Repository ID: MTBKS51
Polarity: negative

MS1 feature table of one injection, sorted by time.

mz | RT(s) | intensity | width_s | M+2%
339.202 | 999 | 1.2e1 | 4 | -
915.691 | 999 | 9.1e0 | 3 | -
465.337 | 1000 | 2.3e1 | 9 | -
926.215 | 1000 | 1.8e1 | 4 | -
655.468 | 1000 | 1.3e1 | 4 | -
925.200 | 1000 | 3.5e1 | 7 | -
109.930 | 1000 | 7.1e0 | 6 | -
234.813 | 1001 | 4.0e1 | 5 | -
178.840 | 1001 | 1.3e1 | 7 | -
132.898 | 1001 | 9.7e0 | 6 | -
113.927 | 1001 | 3.3e1 | 4 | -
485.278 | 1001 | 2.6e1 | 4 | -
197.806 | 1001 | 2.1e1 | 4 | -
184.862 | 1001 | 2.1e1 | 11 | -
926.215 | 1001 | 1.8e1 | 4 | -
236.813 | 1001 | 1.5e1 | 11 | -
902.653 | 1002 | 3.3e1 | 9 | -
713.166 | 1002 | 2.8e1 | 5 | -
789.209 | 1002 | 1.3e1 | 5 | -
769.438 | 1002 | 4.1e0 | 3 | -
220.818 | 1003 | 1.6e1 | 4 | -
523.340 | 1003 | 1.5e1 | 4 | -
482.316 | 1003 | 1.1e1 | 4 | -
168.984 | 1003 | 7.1e0 | 5 | -
118.895 | 1003 | 1.2e1 | 6 | -
1002.239 | 1003 | 9.1e0 | 4 | -
135.895 | 1004 | 1.8e1 | 4 | -
777.577 | 1004 | 7.1e0 | 4 | -
162.842 | 1004 | 1.4e1 | 6 | -
714.475 | 1004 | 1.2e1 | 4 | -
184.862 | 1005 | 2.1e1 | 11 | -
437.331 | 1005 | 1.2e1 | 4 | -
121.027 | 1005 | 6.1e0 | 3 | -
572.417 | 1005 | 3.4e1 | 9 | -
925.218 | 1005 | 3.1e1 | 7 | -
406.268 | 1005 | 2.8e1 | 8 | -
509.317 | 1005 | 1.9e1 | 5 | -
407.259 | 1005 | 1.3e1 | 5 | -
737.540 | 1005 | 1.0e1 | 3 | -
709.537 | 1006 | 2.1e1 | 6 | -
264.158 | 1006 | 1.1e1 | 5 | -
567.427 | 1006 | 4.1e0 | 4 | -
182.987 | 1007 | 1.5e1 | 8 | -
807.602 | 1007 | 2.0e1 | 2 | -
903.646 | 1007 | 1.3e1 | 5 | -
763.558 | 1007 | 1.1e1 | 4 | -
144.922 | 1008 | 3.5e1 | 9 | -
263.160 | 1008 | 2.7e1 | 6 | -
717.566 | 1008 | 4.6e0 | 6 | -
202.851 | 1008 | 1.0e1 | 5 | -
1133.827 | 1008 | 7.1e0 | 4 | -
686.472 | 1008 | 6.1e0 | 4 | -
901.655 | 1009 | 3.8e1 | 8 | -
671.492 | 1009 | 1.9e1 | 4 | -
693.512 | 1009 | 1.4e1 | 7 | -
232.821 | 1009 | 4.1e0 | 4 | -
683.486 | 1009 | 3.1e1 | 6 | -
682.523 | 1009 | 1.1e1 | 7 | -
790.203 | 1009 | 9.1e0 | 12 | -
198.856 | 1010 | 1.4e1 | 9 | -
926.221 | 1010 | 2.3e1 | 3 | -
222.837 | 1010 | 1.2e1 | 4 | -
132.898 | 1010 | 1.0e1 | 3 | -
201.854 | 1011 | 3.6e1 | 12 | -
114.934 | 1011 | 1.8e1 | 8 | -
684.497 | 1011 | 1.7e1 | 3 | -
466.325 | 1011 | 1.1e1 | 3 | -
123.899 | 1011 | 6.1e0 | 8 | -
667.499 | 1011 | 2.6e1 | 5 | -
695.504 | 1011 | 2.3e1 | 6 | -
325.182 | 1011 | 2.3e1 | 3 | -
523.351 | 1011 | 1.4e1 | 4 | -
888.657 | 1011 | 1.1e1 | 4 | -
101.933 | 1012 | 3.7e1 | 7 | -
723.551 | 1012 | 1.1e1 | 2 | -
178.840 | 1012 | 9.2e0 | 4 | -
713.161 | 1012 | 3.0e1 | 10 | -
1002.248 | 1012 | 1.2e1 | 3 | -
234.820 | 1013 | 3.2e1 | 7 | -
452.314 | 1013 | 2.5e1 | 4 | -
683.480 | 1013 | 2.9e1 | 3 | -
699.481 | 1013 | 1.6e1 | 6 | -
182.989 | 1013 | 1.5e1 | 4 | -
707.488 | 1013 | 1.0e1 | 5 | -
406.262 | 1014 | 2.9e1 | 6 | -
819.545 | 1014 | 5.1e0 | 5 | -
713.486 | 1014 | 2.8e1 | 4 | -
264.161 | 1015 | 1.0e1 | 5 | -
947.239 | 1015 | 6.1e0 | 5 | -
407.259 | 1016 | 1.3e1 | 5 | -
459.305 | 1016 | 1.3e1 | 4 | -
453.333 | 1016 | 1.2e1 | 8 | -
710.538 | 1016 | 9.1e0 | 2 | -
325.181 | 1017 | 2.1e1 | 6 | -
714.165 | 1017 | 1.9e1 | 9 | -
152.887 | 1017 | 5.1e0 | 5 | -
145.921 | 1018 | 7.1e0 | 5 | -
118.898 | 1018 | 1.8e1 | 3 | -
481.324 | 1019 | 2.6e1 | 5 | -
641.435 | 1019 | 9.1e0 | 5 | -
263.157 | 1019 | 2.6e1 | 3 | -
184.860 | 1020 | 2.2e1 | 14 | -
925.206 | 1020 | 3.8e1 | 9 | -
195.806 | 1020 | 2.0e1 | 3 | -
681.515 | 1021 | 2.3e1 | 5 | -
685.466 | 1021 | 1.3e1 | 4 | -
496.346 | 1021 | 3.9e1 | 4 | -
713.172 | 1022 | 2.8e1 | 18 | -
242.171 | 1022 | 2.5e1 | 6 | -
572.431 | 1022 | 2.5e1 | 8 | -
178.842 | 1022 | 2.0e1 | 4 | -
568.436 | 1022 | 1.4e1 | 7 | -
150.884 | 1022 | 1.2e1 | 6 | -
123.906 | 1022 | 1.2e1 | 3 | -
735.474 | 1022 | 1.1e1 | 4 | -
125.897 | 1022 | 8.6e0 | 2 | -
137.888 | 1022 | 1.3e1 | 4 | -
120.899 | 1022 | 1.1e1 | 4 | -
197.805 | 1023 | 2.3e1 | 4 | -
541.423 | 1023 | 2.1e1 | 5 | -
132.869 | 1023 | 1.5e1 | 5 | -
760.598 | 1023 | 9.1e0 | 5 | -
566.270 | 1023 | 8.1e0 | 4 | -
700.495 | 1023 | 2.0e1 | 4 | -
162.835 | 1023 | 1.8e1 | 2 | -
202.856 | 1023 | 1.4e1 | 7 | -
220.821 | 1024 | 3.4e1 | 12 | -
198.860 | 1024 | 2.4e1 | 9 | -
901.671 | 1024 | 1.6e1 | 5 | -
452.408 | 1024 | 3.5e1 | 4 | -
222.839 | 1024 | 1.8e1 | 9 | -
277.142 | 1024 | 1.2e1 | 5 | -
201.854 | 1025 | 3.8e1 | 6 | -
654.461 | 1025 | 1.1e1 | 2 | -
929.650 | 1025 | 7.1e0 | 4 | -
293.180 | 1025 | 1.9e1 | 4 | -
807.601 | 1025 | 1.8e1 | 3 | -
160.839 | 1025 | 9.1e0 | 3 | -
339.195 | 1026 | 2.1e1 | 19 | -
114.936 | 1026 | 1.7e1 | 5 | -
709.555 | 1026 | 1.6e1 | 4 | -
668.506 | 1026 | 1.1e1 | 5 | -
723.534 | 1026 | 1.1e1 | 4 | -
485.268 | 1027 | 3.3e1 | 5 | -
265.145 | 1027 | 1.4e1 | 4 | -
473.253 | 1027 | 1.3e1 | 10 | -
102.930 | 1027 | 1.5e1 | 9 | -
583.475 | 1027 | 1.0e1 | 4 | -
695.530 | 1028 | 2.4e1 | 6 | -
655.443 | 1028 | 1.4e1 | 3 | -
425.107 | 1028 | 9.1e0 | 6 | -
691.520 | 1028 | 2.5e1 | 5 | -
681.512 | 1028 | 2.5e1 | 3 | -
649.237 | 1028 | 2.5e1 | 4 | -
698.510 | 1028 | 2.1e1 | 3 | -
901.639 | 1028 | 1.5e1 | 4 | -
263.160 | 1029 | 3.3e1 | 12 | -
235.817 | 1029 | 2.1e1 | 13 | -
808.642 | 1029 | 7.1e0 | 4 | -
132.897 | 1030 | 2.2e1 | 4 | -
649.227 | 1030 | 1.8e1 | 4 | -
807.609 | 1030 | 1.6e1 | 6 | -
368.977 | 1030 | 1.2e1 | 4 | -
760.612 | 1030 | 8.1e0 | 5 | -
805.610 | 1031 | 3.5e1 | 4 | -
407.259 | 1031 | 1.8e1 | 9 | -
747.488 | 1031 | 6.1e0 | 5 | -
125.925 | 1032 | 1.6e1 | 5 | -
137.891 | 1032 | 1.2e1 | 6 | -
102.933 | 1033 | 1.4e1 | 8 | -
195.804 | 1033 | 7.1e0 | 3 | -
145.925 | 1033 | 7.1e0 | 3 | -
293.177 | 1033 | 1.8e1 | 4 | -
667.475 | 1033 | 1.8e1 | 7 | -
118.924 | 1033 | 8.8e0 | 5 | -
741.487 | 1033 | 8.6e0 | 4 | -
637.387 | 1033 | 4.9e0 | 5 | -
325.184 | 1034 | 2.4e1 | 3 | -
727.490 | 1034 | 9.8e0 | 7 | -
518.957 | 1034 | 8.1e0 | 5 | -
197.807 | 1035 | 1.8e1 | 4 | -
120.896 | 1035 | 1.2e1 | 7 | -
486.291 | 1035 | 1.2e1 | 10 | -
265.150 | 1035 | 1.0e1 | 5 | -
1120.832 | 1035 | 9.1e0 | 7 | -
714.181 | 1035 | 1.4e1 | 6 | -
114.932 | 1036 | 1.0e1 | 6 | -
697.482 | 1036 | 3.0e1 | 7 | -
466.335 | 1036 | 2.9e1 | 6 | -
222.835 | 1036 | 2.6e1 | 10 | -
325.177 | 1036 | 2.2e1 | 6 | -
483.334 | 1036 | 1.3e1 | 4 | -
696.531 | 1036 | 1.1e1 | 4 | -
302.802 | 1036 | 1.0e1 | 2 | -
138.894 | 1036 | 8.8e0 | 4 | -
787.457 | 1036 | 5.1e0 | 4 | -
691.513 | 1037 | 3.0e1 | 4 | -
178.845 | 1037 | 1.0e1 | 4 | -
184.863 | 1038 | 2.6e1 | 6 | -
485.272 | 1038 | 3.8e1 | 8 | -
